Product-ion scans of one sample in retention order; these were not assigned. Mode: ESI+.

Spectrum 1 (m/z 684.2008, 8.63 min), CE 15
mz 341.019 abund 100 | mz 207.032 abund 47 | mz 429.085 abund 47 | mz 355.071 abund 39 | mz 342.018 abund 36 | mz 221.084 abund 35 | mz 324.985 abund 27 | mz 281.052 abund 27 | mz 430.089 abund 24 | mz 267.002 abund 22 | mz 147.067 abund 17 | mz 431.087 abund 17 | mz 400.987 abund 14 | mz 225.042 abund 11 | mz 356.074 abund 10 | mz 343.012 abund 10 | mz 149.045 abund 8 | mz 684.197 abund 8 | mz 208.033 abund 8 | mz 343.020 abund 8 | mz 222.088 abund 7 | mz 325.991 abund 6 | mz 357.067 abund 6 | mz 651.142 abund 5 | mz 223.088 abund 5 | mz 296.099 abund 5 | mz 344.024 abund 5 | mz 344.016 abund 5 | mz 285.013 abund 5 | mz 265.022 abund 4 | mz 357.055 abund 4 | mz 176.874 abund 4 | mz 223.023 abund 4 | mz 327.964 abund 3 | mz 475.007 abund 3 | mz 295.097 abund 3

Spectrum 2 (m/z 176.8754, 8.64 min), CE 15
mz 135.059 abund 100 | mz 132.082 abund 87 | mz 139.109 abund 81 | mz 147.096 abund 81 | mz 162.095 abund 74 | mz 122.061 abund 65 | mz 120.080 abund 61 | mz 133.100 abund 61 | mz 158.064 abund 61 | mz 106.027 abund 60

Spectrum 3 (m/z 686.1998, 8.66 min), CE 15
mz 343.018 abund 100 | mz 341.020 abund 85 | mz 221.082 abund 56 | mz 267.000 abund 50 | mz 221.088 abund 45 | mz 342.019 abund 38 | mz 207.032 abund 31 | mz 356.071 abund 29 | mz 176.874 abund 29 | mz 402.980 abund 28 | mz 357.064 abund 28 | mz 209.032 abund 27 | mz 282.053 abund 25 | mz 147.065 abund 24 | mz 673.018 abund 24 | mz 431.091 abund 23 | mz 281.051 abund 22 | mz 625.865 abund 20 | mz 283.046 abund 19 | mz 431.080 abund 19 | mz 357.844 abund 18 | mz 324.987 abund 18 | mz 401.993 abund 17 | mz 355.074 abund 17 | mz 430.084 abund 17 | mz 326.983 abund 17 | mz 345.016 abund 16 | mz 677.515 abund 15 | mz 429.221 abund 15 | mz 432.078 abund 15 | mz 381.307 abund 14 | mz 355.065 abund 14 | mz 151.042 abund 14 | mz 440.813 abund 14 | mz 424.503 abund 14 | mz 222.087 abund 13

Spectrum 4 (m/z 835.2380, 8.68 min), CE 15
mz 355.067 abund 100 | mz 356.068 abund 89 | mz 357.067 abund 78 | mz 281.052 abund 74 | mz 283.048 abund 60 | mz 222.085 abund 46 | mz 221.088 abund 46 | mz 207.031 abund 43 | mz 147.066 abund 43 | mz 357.076 abund 43 | mz 266.998 abund 39 | mz 176.875 abund 39 | mz 835.233 abund 35 | mz 416.034 abund 33 | mz 268.999 abund 32 | mz 282.057 abund 31 | mz 283.042 abund 28 | mz 341.021 abund 28 | mz 207.037 abund 27 | mz 178.873 abund 25 | mz 328.957 abund 23 | mz 268.000 abund 23 | mz 223.081 abund 21 | mz 282.048 abund 20 | mz 417.033 abund 19 | mz 284.043 abund 18 | mz 695.849 abund 18 | mz 224.082 abund 18 | mz 358.064 abund 17 | mz 324.988 abund 16 | mz 712.547 abund 15 | mz 342.014 abund 15 | mz 431.082 abund 14 | mz 402.977 abund 14 | mz 359.072 abund 14 | mz 405.846 abund 13

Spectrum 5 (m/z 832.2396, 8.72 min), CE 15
mz 355.070 abund 100 | mz 281.051 abund 87 | mz 221.085 abund 59 | mz 341.018 abund 42 | mz 356.072 abund 33 | mz 207.032 abund 26 | mz 832.239 abund 24 | mz 429.086 abund 18 | mz 326.968 abund 15 | mz 147.065 abund 13 | mz 357.065 abund 13 | mz 283.047 abund 12 | mz 282.051 abund 12 | mz 267.001 abund 11 | mz 415.034 abund 10 | mz 400.984 abund 10 | mz 176.875 abund 10 | mz 342.019 abund 9 | mz 149.044 abund 8 | mz 563.399 abund 7 | mz 266.994 abund 7 | mz 223.081 abund 7 | mz 400.977 abund 6 | mz 222.085 abund 6 | mz 490.055 abund 6 | mz 265.322 abund 6 | mz 503.105 abund 6 | mz 191.147 abund 6 | mz 472.676 abund 6 | mz 283.052 abund 5 | mz 360.013 abund 5 | mz 673.086 abund 5 | mz 755.979 abund 4 | mz 633.440 abund 4 | mz 343.347 abund 4 | mz 513.743 abund 4

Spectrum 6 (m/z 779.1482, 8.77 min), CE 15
mz 779.149 abund 100 | mz 176.874 abund 25 | mz 592.601 abund 12 | mz 592.611 abund 10 | mz 594.606 abund 10 | mz 178.874 abund 10 | mz 454.699 abund 4 | mz 496.731 abund 4 | mz 736.129 abund 4 | mz 593.760 abund 4 | mz 600.911 abund 4 | mz 760.736 abund 3 | mz 322.262 abund 3 | mz 756.442 abund 3 | mz 180.870 abund 3 | mz 430.088 abund 3 | mz 722.111 abund 3 | mz 593.617 abund 3 | mz 567.530 abund 3 | mz 730.306 abund 3 | mz 518.755 abund 2 | mz 178.882 abund 2 | mz 583.604 abund 2 | mz 691.632 abund 2 | mz 557.851 abund 2 | mz 593.606 abund 2 | mz 179.052 abund 2 | mz 314.792 abund 2 | mz 240.900 abund 2 | mz 395.838 abund 2 | mz 590.622 abund 2 | mz 363.057 abund 2 | mz 457.074 abund 2 | mz 458.685 abund 2 | mz 354.213 abund 1 | mz 459.283 abund 1

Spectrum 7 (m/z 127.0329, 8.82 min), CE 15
mz 127.032 abund 100

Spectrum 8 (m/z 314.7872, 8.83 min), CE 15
mz 176.876 abund 100 | mz 178.873 abund 23 | mz 177.880 abund 5 | mz 176.991 abund 3 | mz 196.069 abund 3 | mz 147.090 abund 2 | mz 199.882 abund 2 | mz 283.053 abund 2 | mz 270.269 abund 2 | mz 180.873 abund 2 | mz 186.847 abund 1 | mz 242.188 abund 1 | mz 133.123 abund 1 | mz 152.169 abund 1 | mz 108.079 abund 1 | mz 268.150 abund 1

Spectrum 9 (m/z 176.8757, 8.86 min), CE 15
mz 176.877 abund 100 | mz 127.830 abund 43 | mz 136.023 abund 38 | mz 172.865 abund 38 | mz 116.057 abund 34 | mz 166.086 abund 33 | mz 115.868 abund 31 | mz 125.933 abund 30 | mz 130.866 abund 26 | mz 112.082 abund 25 | mz 160.074 abund 24 | mz 140.938 abund 23 | mz 152.107 abund 22 | mz 169.808 abund 22 | mz 165.949 abund 18 | mz 174.966 abund 18 | mz 134.885 abund 17 | mz 161.919 abund 17 | mz 166.197 abund 16

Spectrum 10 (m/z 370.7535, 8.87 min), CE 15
mz 176.875 abund 100 | mz 178.875 abund 21 | mz 180.141 abund 4 | mz 288.168 abund 3 | mz 352.385 abund 3 | mz 286.147 abund 3 | mz 126.129 abund 2 | mz 177.931 abund 2 | mz 177.190 abund 2 | mz 351.843 abund 2 | mz 237.952 abund 2 | mz 150.830 abund 2 | mz 177.092 abund 2 | mz 338.910 abund 2 | mz 341.011 abund 1 | mz 180.199 abund 1 | mz 121.066 abund 1 | mz 175.189 abund 1 | mz 117.071 abund 1 | mz 129.069 abund 1 | mz 146.873 abund 1 | mz 184.094 abund 1 | mz 283.259 abund 1 | mz 177.181 abund 1 | mz 315.162 abund 1 | mz 321.048 abund 1 | mz 356.740 abund 1

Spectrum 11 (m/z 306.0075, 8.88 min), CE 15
mz 216.165 abund 100 | mz 176.874 abund 65 | mz 210.107 abund 62 | mz 252.948 abund 53 | mz 157.105 abund 43 | mz 231.967 abund 42 | mz 160.900 abund 41 | mz 214.249 abund 41 | mz 217.096 abund 40 | mz 110.042 abund 35 | mz 223.959 abund 34 | mz 253.152 abund 34 | mz 148.091 abund 31 | mz 160.955 abund 29 | mz 250.121 abund 28 | mz 250.973 abund 28 | mz 250.807 abund 26 | mz 137.110 abund 25 | mz 200.143 abund 24 | mz 221.201 abund 24 | mz 206.121 abund 22 | mz 231.971 abund 13

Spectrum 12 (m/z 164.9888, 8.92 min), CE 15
mz 144.658 abund 100 | mz 151.084 abund 55 | mz 118.087 abund 37

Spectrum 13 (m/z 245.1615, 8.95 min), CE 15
mz 184.090 abund 100 | mz 113.108 abund 62 | mz 191.069 abund 17 | mz 115.089 abund 14 | mz 158.081 abund 12 | mz 117.012 abund 11 | mz 186.084 abund 11 | mz 125.014 abund 8 | mz 214.086 abund 6 | mz 168.021 abund 6 | mz 124.088 abund 5 | mz 126.107 abund 5 | mz 120.990 abund 4 | mz 157.098 abund 4 | mz 185.093 abund 4 | mz 186.032 abund 4 | mz 127.104 abund 4 | mz 139.165 abund 4 | mz 158.041 abund 3 | mz 113.072 abund 3 | mz 170.080 abund 3

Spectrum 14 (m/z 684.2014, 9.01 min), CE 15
mz 341.018 abund 100 | mz 429.085 abund 50 | mz 221.084 abund 31 | mz 343.015 abund 30 | mz 207.033 abund 29 | mz 356.072 abund 29 | mz 355.069 abund 28 | mz 430.086 abund 25 | mz 176.874 abund 25 | mz 281.052 abund 20 | mz 342.012 abund 18 | mz 342.021 abund 17 | mz 281.046 abund 13 | mz 324.983 abund 12 | mz 147.067 abund 10 | mz 343.022 abund 10 | mz 208.033 abund 9 | mz 401.983 abund 8 | mz 400.984 abund 8 | mz 266.999 abund 7 | mz 268.000 abund 6 | mz 350.866 abund 5 | mz 640.443 abund 5 | mz 684.200 abund 5 | mz 282.050 abund 5 | mz 547.787 abund 5 | mz 359.022 abund 4 | mz 326.965 abund 4 | mz 402.992 abund 4 | mz 475.005 abund 4 | mz 239.099 abund 4 | mz 303.923 abund 4 | mz 266.992 abund 4 | mz 236.777 abund 4 | mz 598.831 abund 4 | mz 269.978 abund 4

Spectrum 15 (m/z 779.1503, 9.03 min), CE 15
mz 779.159 abund 100 | mz 779.141 abund 73 | mz 176.875 abund 47 | mz 178.877 abund 15 | mz 592.622 abund 14 | mz 594.600 abund 14 | mz 476.333 abund 12 | mz 700.687 abund 10 | mz 716.250 abund 10 | mz 184.072 abund 9 | mz 178.871 abund 8 | mz 766.522 abund 8 | mz 432.374 abund 7 | mz 710.250 abund 7 | mz 178.882 abund 7 | mz 282.720 abund 7 | mz 709.195 abund 7 | mz 613.628 abund 6 | mz 120.867 abund 5 | mz 311.175 abund 5 | mz 642.364 abund 5 | mz 692.067 abund 5 | mz 486.696 abund 5 | mz 495.423 abund 5 | mz 552.890 abund 5 | mz 284.050 abund 4 | mz 593.388 abund 4 | mz 482.429 abund 4 | mz 564.702 abund 4 | mz 603.364 abund 4 | mz 773.367 abund 4 | mz 382.935 abund 4 | mz 452.707 abund 4 | mz 555.644 abund 4 | mz 596.705 abund 4 | mz 239.251 abund 4

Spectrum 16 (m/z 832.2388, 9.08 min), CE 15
mz 355.070 abund 100 | mz 281.051 abund 79 | mz 221.085 abund 64 | mz 266.999 abund 40 | mz 341.018 abund 37 | mz 356.074 abund 33 | mz 207.032 abund 27 | mz 832.248 abund 16 | mz 357.065 abund 15 | mz 147.067 abund 15 | mz 429.085 abund 14 | mz 282.055 abund 13 | mz 326.965 abund 13 | mz 415.036 abund 13 | mz 282.047 abund 12 | mz 416.035 abund 11 | mz 400.988 abund 10 | mz 357.077 abund 9 | mz 149.045 abund 9 | mz 503.106 abund 9 | mz 283.053 abund 9 | mz 268.000 abund 9 | mz 342.014 abund 8 | mz 430.090 abund 7 | mz 176.876 abund 7 | mz 577.120 abund 6 | mz 223.081 abund 6 | mz 283.045 abund 5 | mz 324.990 abund 5 | mz 358.067 abund 5 | mz 771.486 abund 5 | mz 225.043 abund 5 | mz 345.004 abund 5 | mz 402.978 abund 4 | mz 222.089 abund 4 | mz 663.563 abund 4

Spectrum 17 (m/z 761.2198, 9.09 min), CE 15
mz 281.050 abund 100 | mz 282.053 abund 83 | mz 343.016 abund 80 | mz 283.046 abund 79 | mz 147.066 abund 78 | mz 341.020 abund 77 | mz 281.056 abund 64 | mz 207.033 abund 53 | mz 221.082 abund 48 | mz 283.056 abund 30 | mz 355.066 abund 29 | mz 342.018 abund 26 | mz 505.115 abund 22 | mz 729.775 abund 22 | mz 176.875 abund 21 | mz 326.967 abund 19 | mz 344.011 abund 19 | mz 209.033 abund 19 | mz 149.047 abund 18 | mz 417.027 abund 18 | mz 433.093 abund 16 | mz 431.097 abund 16 | mz 431.088 abund 16 | mz 267.001 abund 14 | mz 356.071 abund 14 | mz 452.699 abund 13 | mz 357.073 abund 13 | mz 415.041 abund 13 | mz 417.041 abund 13 | mz 345.737 abund 12 | mz 430.085 abund 11 | mz 337.096 abund 11 | mz 507.106 abund 11 | mz 536.085 abund 10 | mz 275.939 abund 10 | mz 178.876 abund 10

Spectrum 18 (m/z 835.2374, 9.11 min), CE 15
mz 281.051 abund 100 | mz 355.070 abund 93 | mz 221.083 abund 66 | mz 357.069 abund 65 | mz 283.050 abund 62 | mz 356.071 abund 52 | mz 176.876 abund 51 | mz 282.054 abund 45 | mz 452.701 abund 44 | mz 590.607 abund 35 | mz 357.062 abund 30 | mz 333.381 abund 30 | mz 356.077 abund 29 | mz 341.019 abund 26 | mz 358.065 abund 24 | mz 345.017 abund 24 | mz 267.000 abund 23 | mz 147.066 abund 19 | mz 222.086 abund 18 | mz 835.240 abund 18 | mz 223.082 abund 17 | mz 342.024 abund 17 | mz 268.996 abund 17 | mz 417.033 abund 15 | mz 508.665 abund 15 | mz 328.970 abund 14 | mz 397.876 abund 14 | mz 282.047 abund 13 | mz 343.014 abund 13 | mz 326.966 abund 13 | mz 684.031 abund 12 | mz 296.100 abund 12 | mz 577.027 abund 11 | mz 418.035 abund 11 | mz 268.190 abund 11 | mz 432.085 abund 10

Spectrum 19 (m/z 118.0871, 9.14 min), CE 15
mz 118.085 abund 100 | mz 102.177 abund 43

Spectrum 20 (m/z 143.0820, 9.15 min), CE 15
mz 100.941 abund 100

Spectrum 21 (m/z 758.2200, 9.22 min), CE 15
mz 281.051 abund 100 | mz 341.017 abund 52 | mz 147.066 abund 32 | mz 221.084 abund 27 | mz 355.070 abund 26 | mz 282.050 abund 24 | mz 207.033 abund 20 | mz 342.021 abund 17 | mz 283.050 abund 16 | mz 326.965 abund 16 | mz 503.108 abund 15 | mz 343.016 abund 13 | mz 415.036 abund 13 | mz 429.087 abund 11 | mz 324.987 abund 11 | mz 149.046 abund 9 | mz 267.001 abund 9 | mz 356.069 abund 8 | mz 359.031 abund 8 | mz 758.226 abund 8 | mz 299.060 abund 8 | mz 758.209 abund 7 | mz 504.103 abund 7 | mz 430.088 abund 7 | mz 327.966 abund 6 | mz 416.029 abund 6 | mz 326.971 abund 6 | mz 505.102 abund 5 | mz 176.877 abund 5 | mz 225.041 abund 5 | mz 342.011 abund 5 | mz 431.095 abund 5 | mz 416.042 abund 4 | mz 417.030 abund 4 | mz 265.019 abund 4 | mz 356.077 abund 3

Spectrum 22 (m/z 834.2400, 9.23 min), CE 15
mz 355.070 abund 100 | mz 281.051 abund 67 | mz 221.084 abund 51 | mz 356.068 abund 41 | mz 342.019 abund 34 | mz 282.052 abund 28 | mz 147.067 abund 25 | mz 267.000 abund 24 | mz 222.086 abund 24 | mz 357.070 abund 23 | mz 283.050 abund 21 | mz 341.020 abund 18 | mz 356.077 abund 16 | mz 267.999 abund 15 | mz 176.876 abund 14 | mz 207.030 abund 14 | mz 834.245 abund 12 | mz 327.960 abund 11 | mz 208.033 abund 11 | mz 415.036 abund 10 | mz 430.088 abund 10 | mz 357.061 abund 9 | mz 285.008 abund 8 | mz 268.997 abund 7 | mz 328.959 abund 7 | mz 429.091 abund 7 | mz 400.983 abund 7 | mz 284.049 abund 7 | mz 285.050 abund 6 | mz 326.966 abund 6 | mz 223.083 abund 6 | mz 341.009 abund 6 | mz 401.988 abund 6 | mz 283.041 abund 6 | mz 417.033 abund 6 | mz 267.993 abund 5

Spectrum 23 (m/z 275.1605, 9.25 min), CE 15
mz 201.046 abund 100 | mz 173.876 abund 13 | mz 145.078 abund 13 | mz 244.167 abund 13 | mz 162.111 abund 12 | mz 264.094 abund 12 | mz 132.068 abund 10 | mz 158.076 abund 10 | mz 216.122 abund 10 | mz 144.104 abund 10 | mz 155.080 abund 10 | mz 165.072 abund 9 | mz 231.073 abund 9 | mz 198.919 abund 8 | mz 242.910 abund 8

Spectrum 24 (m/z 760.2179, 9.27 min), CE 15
mz 281.051 abund 100 | mz 282.051 abund 55 | mz 283.050 abund 52 | mz 341.020 abund 43 | mz 221.085 abund 41 | mz 343.014 abund 26 | mz 207.032 abund 25 | mz 355.069 abund 25 | mz 147.067 abund 20 | mz 342.014 abund 17 | mz 149.046 abund 17 | mz 760.222 abund 15 | mz 416.035 abund 15 | mz 326.964 abund 15 | mz 415.036 abund 14 | mz 326.973 abund 13 | mz 590.581 abund 13 | mz 266.999 abund 12 | mz 417.027 abund 11 | mz 342.024 abund 11 | mz 222.086 abund 11 | mz 327.966 abund 11 | mz 222.081 abund 10 | mz 343.021 abund 9 | mz 148.067 abund 9 | mz 328.961 abund 9 | mz 431.084 abund 8 | mz 208.032 abund 8 | mz 430.087 abund 8 | mz 147.071 abund 8 | mz 503.107 abund 8 | mz 357.065 abund 8 | mz 357.072 abund 8 | mz 209.027 abund 7 | mz 505.107 abund 6 | mz 223.065 abund 6

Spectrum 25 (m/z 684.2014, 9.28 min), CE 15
mz 341.017 abund 100 | mz 429.088 abund 73 | mz 355.070 abund 62 | mz 342.020 abund 52 | mz 221.084 abund 45 | mz 207.034 abund 41 | mz 281.051 abund 38 | mz 267.000 abund 27 | mz 147.066 abund 23 | mz 684.198 abund 20 | mz 343.018 abund 18 | mz 324.987 abund 18 | mz 400.990 abund 14 | mz 430.092 abund 14 | mz 400.981 abund 13 | mz 283.047 abund 12 | mz 430.082 abund 12 | mz 208.032 abund 10 | mz 431.093 abund 10 | mz 431.081 abund 10 | mz 356.074 abund 9 | mz 356.066 abund 9 | mz 359.031 abund 9 | mz 223.061 abund 8 | mz 225.045 abund 8 | mz 684.207 abund 8 | mz 325.986 abund 8 | mz 401.984 abund 8 | mz 176.878 abund 7 | mz 343.009 abund 7 | mz 267.998 abund 6 | mz 415.040 abund 6 | mz 432.089 abund 6 | mz 400.973 abund 6 | mz 209.027 abund 5 | mz 268.999 abund 5

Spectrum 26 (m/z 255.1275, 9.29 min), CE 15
mz 179.029 abund 100 | mz 151.034 abund 57 | mz 110.004 abund 43 | mz 107.066 abund 38 | mz 240.121 abund 34 | mz 180.032 abund 32 | mz 110.072 abund 31 | mz 127.036 abund 20 | mz 194.188 abund 19 | mz 155.081 abund 18 | mz 225.784 abund 17 | mz 172.086 abund 15 | mz 128.061 abund 14 | mz 145.043 abund 13 | mz 161.083 abund 13 | mz 196.060 abund 12 | mz 218.994 abund 12 | mz 145.117 abund 12 | mz 184.112 abund 12 | mz 238.952 abund 11 | mz 211.101 abund 11 | mz 152.037 abund 10 | mz 197.111 abund 10 | mz 136.110 abund 9 | mz 179.136 abund 9 | mz 117.044 abund 9 | mz 152.024 abund 9 | mz 153.008 abund 8 | mz 220.118 abund 8 | mz 103.044 abund 8 | mz 153.024 abund 8 | mz 246.738 abund 8 | mz 102.003 abund 7 | mz 239.148 abund 7

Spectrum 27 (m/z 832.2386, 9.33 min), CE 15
mz 355.069 abund 100 | mz 281.050 abund 61 | mz 221.084 abund 43 | mz 356.070 abund 36 | mz 282.052 abund 25 | mz 266.998 abund 24 | mz 147.066 abund 21 | mz 341.019 abund 18 | mz 207.033 abund 17 | mz 832.240 abund 14 | mz 415.037 abund 14 | mz 400.985 abund 14 | mz 357.068 abund 11 | mz 429.087 abund 11 | mz 222.086 abund 8 | mz 267.999 abund 7 | mz 326.968 abund 7 | mz 503.109 abund 6 | mz 502.696 abund 6 | mz 416.038 abund 5 | mz 283.047 abund 5 | mz 342.012 abund 5 | mz 342.023 abund 4 | mz 504.105 abund 4 | mz 417.033 abund 4 | mz 225.042 abund 4 | mz 402.988 abund 3 | mz 223.080 abund 3 | mz 311.761 abund 3 | mz 146.987 abund 3 | mz 359.036 abund 3 | mz 149.047 abund 3 | mz 268.997 abund 3 | mz 814.525 abund 3 | mz 268.007 abund 3 | mz 577.127 abund 3

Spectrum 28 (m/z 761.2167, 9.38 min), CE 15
mz 281.051 abund 100 | mz 283.049 abund 60 | mz 341.019 abund 44 | mz 343.013 abund 43 | mz 417.032 abund 27 | mz 147.066 abund 25 | mz 176.875 abund 21 | mz 207.031 abund 19 | mz 282.050 abund 19 | mz 342.016 abund 18 | mz 149.048 abund 17 | mz 223.078 abund 17 | mz 269.995 abund 16 | mz 284.051 abund 15 | mz 221.081 abund 13 | mz 431.082 abund 13 | mz 355.068 abund 13 | mz 761.220 abund 13 | mz 209.032 abund 13 | mz 326.971 abund 12 | mz 342.026 abund 12 | mz 357.068 abund 11 | mz 341.026 abund 11 | mz 326.984 abund 11 | mz 504.099 abund 10 | mz 282.057 abund 10 | mz 416.038 abund 10 | mz 356.068 abund 10 | mz 223.084 abund 10 | mz 176.879 abund 9 | mz 137.027 abund 9 | mz 265.021 abund 8 | mz 505.102 abund 8 | mz 402.976 abund 8 | mz 267.014 abund 7 | mz 301.062 abund 7

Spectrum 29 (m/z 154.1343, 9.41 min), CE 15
mz 154.136 abund 100 | mz 121.096 abund 51 | mz 114.152 abund 50 | mz 123.092 abund 41 | mz 152.035 abund 38 | mz 122.051 abund 32 | mz 123.057 abund 29 | mz 142.079 abund 21 | mz 108.066 abund 20 | mz 109.077 abund 18 | mz 146.810 abund 18 | mz 149.111 abund 17 | mz 102.952 abund 16

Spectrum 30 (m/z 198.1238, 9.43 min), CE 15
mz 141.067 abund 100 | mz 156.962 abund 62 | mz 121.043 abund 45 | mz 169.065 abund 24 | mz 184.093 abund 23 | mz 155.980 abund 22 | mz 111.059 abund 20 | mz 140.957 abund 16 | mz 137.081 abund 14 | mz 119.082 abund 11 | mz 116.049 abund 9 | mz 154.136 abund 8 | mz 102.053 abund 8 | mz 154.122 abund 8 | mz 121.833 abund 7 | mz 129.884 abund 7 | mz 159.078 abund 7 | mz 110.106 abund 7 | mz 139.049 abund 7 | mz 111.053 abund 6

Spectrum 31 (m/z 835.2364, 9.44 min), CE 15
mz 355.069 abund 100 | mz 357.074 abund 55 | mz 356.072 abund 54 | mz 267.001 abund 48 | mz 357.065 abund 42 | mz 281.052 abund 32 | mz 283.047 abund 31 | mz 429.095 abund 27 | mz 268.993 abund 23 | mz 341.016 abund 22 | mz 282.050 abund 20 | mz 281.047 abund 20 | mz 221.081 abund 20 | mz 267.996 abund 19 | mz 147.068 abund 18 | mz 299.062 abund 18 | mz 221.089 abund 16 | mz 430.090 abund 16 | mz 283.056 abund 16 | mz 222.085 abund 15 | mz 284.049 abund 15 | mz 343.016 abund 15 | mz 402.984 abund 14 | mz 223.078 abund 14 | mz 207.037 abund 13 | mz 356.062 abund 13 | mz 580.122 abund 13 | mz 579.128 abund 12 | mz 268.998 abund 12 | mz 342.016 abund 12 | mz 184.073 abund 11 | mz 400.979 abund 11 | mz 835.240 abund 11 | mz 178.874 abund 11 | mz 207.031 abund 10 | mz 419.033 abund 10

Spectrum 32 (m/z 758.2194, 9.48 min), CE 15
mz 281.051 abund 100 | mz 341.018 abund 35 | mz 221.084 abund 27 | mz 282.052 abund 24 | mz 147.066 abund 22 | mz 355.071 abund 19 | mz 342.019 abund 18 | mz 283.051 abund 15 | mz 207.033 abund 14 | mz 429.092 abund 14 | mz 266.999 abund 12 | mz 326.963 abund 11 | mz 415.034 abund 11 | mz 758.215 abund 11 | mz 503.110 abund 8 | mz 504.108 abund 8 | mz 503.099 abund 7 | mz 208.034 abund 7 | mz 223.084 abund 6 | mz 343.012 abund 6 | mz 149.046 abund 6 | mz 356.071 abund 6 | mz 417.032 abund 5 | mz 324.987 abund 5 | mz 265.020 abund 5 | mz 326.973 abund 4 | mz 416.037 abund 4 | mz 222.084 abund 4 | mz 299.062 abund 4 | mz 222.090 abund 3 | mz 505.106 abund 3 | mz 295.105 abund 3 | mz 431.092 abund 3 | mz 430.087 abund 3 | mz 268.000 abund 3 | mz 225.042 abund 2

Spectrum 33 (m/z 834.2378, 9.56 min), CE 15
mz 281.052 abund 100 | mz 267.001 abund 71 | mz 355.074 abund 64 | mz 221.084 abund 53 | mz 357.066 abund 49 | mz 355.064 abund 41 | mz 283.048 abund 37 | mz 356.073 abund 37 | mz 282.052 abund 36 | mz 207.033 abund 31 | mz 268.000 abund 25 | mz 834.230 abund 24 | mz 341.016 abund 23 | mz 326.973 abund 22 | mz 147.066 abund 22 | mz 326.965 abund 18 | mz 341.022 abund 17 | mz 356.062 abund 16 | mz 343.014 abund 16 | mz 268.994 abund 16 | mz 342.028 abund 15 | mz 358.069 abund 14 | mz 416.040 abund 12 | mz 342.013 abund 11 | mz 149.045 abund 11 | mz 429.085 abund 10 | mz 222.084 abund 9 | mz 149.063 abund 9 | mz 402.988 abund 8 | mz 223.086 abund 8 | mz 285.009 abund 7 | mz 343.022 abund 7 | mz 484.517 abund 7 | mz 815.737 abund 7 | mz 417.029 abund 7 | mz 208.038 abund 7

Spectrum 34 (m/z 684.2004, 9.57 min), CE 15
mz 341.018 abund 100 | mz 429.088 abund 43 | mz 266.999 abund 28 | mz 147.067 abund 28 | mz 355.069 abund 27 | mz 281.050 abund 26 | mz 207.033 abund 25 | mz 343.015 abund 23 | mz 342.016 abund 19 | mz 221.085 abund 17 | mz 400.984 abund 15 | mz 356.072 abund 15 | mz 342.024 abund 14 | mz 208.033 abund 11 | mz 324.985 abund 11 | mz 430.092 abund 10 | mz 684.203 abund 7 | mz 282.050 abund 7 | mz 431.087 abund 6 | mz 400.972 abund 6 | mz 355.078 abund 6 | mz 357.067 abund 6 | mz 431.080 abund 6 | mz 148.065 abund 5 | mz 225.041 abund 5 | mz 295.101 abund 5 | mz 222.087 abund 5 | mz 149.047 abund 5 | mz 401.986 abund 4 | mz 265.021 abund 4 | mz 359.027 abund 4 | mz 283.043 abund 4 | mz 327.960 abund 4 | mz 371.108 abund 3 | mz 222.080 abund 3 | mz 250.967 abund 3

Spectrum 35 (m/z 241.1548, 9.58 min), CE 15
mz 241.156 abund 100 | mz 228.168 abund 20 | mz 198.125 abund 19 | mz 130.065 abund 18 | mz 225.156 abund 13 | mz 191.001 abund 12 | mz 196.100 abund 12 | mz 191.007 abund 11 | mz 183.150 abund 10 | mz 200.065 abund 9 | mz 207.865 abund 9 | mz 197.104 abund 8

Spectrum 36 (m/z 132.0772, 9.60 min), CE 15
mz 113.094 abund 100 | mz 114.066 abund 96 | mz 107.891 abund 71 | mz 109.134 abund 71 | mz 126.900 abund 67

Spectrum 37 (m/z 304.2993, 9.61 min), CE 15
mz 212.239 abund 100 | mz 262.179 abund 27 | mz 212.232 abund 26 | mz 222.939 abund 20 | mz 189.074 abund 13 | mz 247.158 abund 13 | mz 163.059 abund 11 | mz 269.132 abund 11 | mz 250.967 abund 11 | mz 247.133 abund 11 | mz 267.002 abund 10 | mz 213.243 abund 10 | mz 193.204 abund 10 | mz 246.122 abund 10 | mz 232.262 abund 9 | mz 192.981 abund 9 | mz 249.197 abund 9 | mz 209.266 abund 8 | mz 265.017 abund 8 | mz 268.977 abund 8 | mz 120.077 abund 8 | mz 148.087 abund 8 | mz 121.102 abund 7 | mz 221.774 abund 7 | mz 171.037 abund 7 | mz 182.084 abund 7 | mz 138.116 abund 6 | mz 203.171 abund 6 | mz 208.973 abund 6 | mz 218.920 abund 6 | mz 261.246 abund 6 | mz 291.239 abund 6 | mz 165.968 abund 5 | mz 179.119 abund 5 | mz 214.248 abund 5 | mz 269.232 abund 5

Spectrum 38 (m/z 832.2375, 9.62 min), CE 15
mz 355.069 abund 100 | mz 281.051 abund 71 | mz 221.084 abund 54 | mz 356.070 abund 39 | mz 341.018 abund 29 | mz 266.999 abund 24 | mz 282.052 abund 22 | mz 207.033 abund 20 | mz 832.235 abund 18 | mz 222.083 abund 18 | mz 357.064 abund 13 | mz 147.067 abund 12 | mz 267.999 abund 11 | mz 326.965 abund 10 | mz 400.983 abund 9 | mz 429.091 abund 6 | mz 342.017 abund 6 | mz 324.986 abund 6 | mz 207.028 abund 6 | mz 283.050 abund 6 | mz 357.071 abund 5 | mz 415.032 abund 5 | mz 504.119 abund 5 | mz 208.032 abund 5 | mz 415.043 abund 5 | mz 149.046 abund 4 | mz 327.963 abund 4 | mz 343.016 abund 4 | mz 342.025 abund 4 | mz 489.057 abund 4 | mz 503.109 abund 4 | mz 148.064 abund 4 | mz 416.030 abund 4 | mz 401.981 abund 3 | mz 351.066 abund 3 | mz 269.002 abund 3

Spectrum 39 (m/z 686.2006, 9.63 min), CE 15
mz 430.087 abund 100 | mz 267.002 abund 85 | mz 343.018 abund 81 | mz 207.031 abund 70 | mz 431.082 abund 66 | mz 341.012 abund 63 | mz 325.989 abund 53 | mz 147.066 abund 52 | mz 342.013 abund 46 | mz 342.020 abund 45 | mz 341.020 abund 42 | mz 343.012 abund 40 | mz 429.085 abund 37 | mz 221.085 abund 37 | mz 148.067 abund 33 | mz 176.873 abund 27 | mz 208.035 abund 27 | mz 355.072 abund 25 | mz 400.989 abund 24 | mz 281.053 abund 24 | mz 344.018 abund 23 | mz 357.076 abund 22 | mz 358.068 abund 22 | mz 326.987 abund 22 | mz 356.069 abund 22 | mz 402.988 abund 22 | mz 357.065 abund 21 | mz 281.046 abund 20 | mz 325.982 abund 19 | mz 432.079 abund 17 | mz 268.992 abund 16 | mz 250.971 abund 15 | mz 282.055 abund 15 | mz 222.082 abund 15 | mz 269.002 abund 15 | mz 355.065 abund 14

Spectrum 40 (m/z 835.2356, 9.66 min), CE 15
mz 355.070 abund 100 | mz 357.065 abund 95 | mz 283.051 abund 85 | mz 281.052 abund 79 | mz 358.067 abund 70 | mz 356.070 abund 69 | mz 282.057 abund 65 | mz 221.083 abund 53 | mz 341.017 abund 45 | mz 222.083 abund 41 | mz 267.999 abund 32 | mz 223.081 abund 30 | mz 149.046 abund 29 | mz 268.994 abund 25 | mz 281.059 abund 23 | mz 225.043 abund 20 | mz 284.042 abund 20 | mz 342.018 abund 20 | mz 149.064 abund 19 | mz 344.016 abund 19 | mz 266.993 abund 17 | mz 221.087 abund 17 | mz 471.782 abund 17 | mz 282.047 abund 17 | mz 189.145 abund 16 | mz 207.034 abund 16 | mz 402.985 abund 15 | mz 222.090 abund 15 | mz 205.148 abund 14 | mz 821.503 abund 14 | mz 360.069 abund 14 | mz 417.028 abund 14 | mz 147.066 abund 13 | mz 269.002 abund 13 | mz 813.263 abund 13 | mz 340.875 abund 12

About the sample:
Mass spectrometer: Waters SYNAPT G2-S
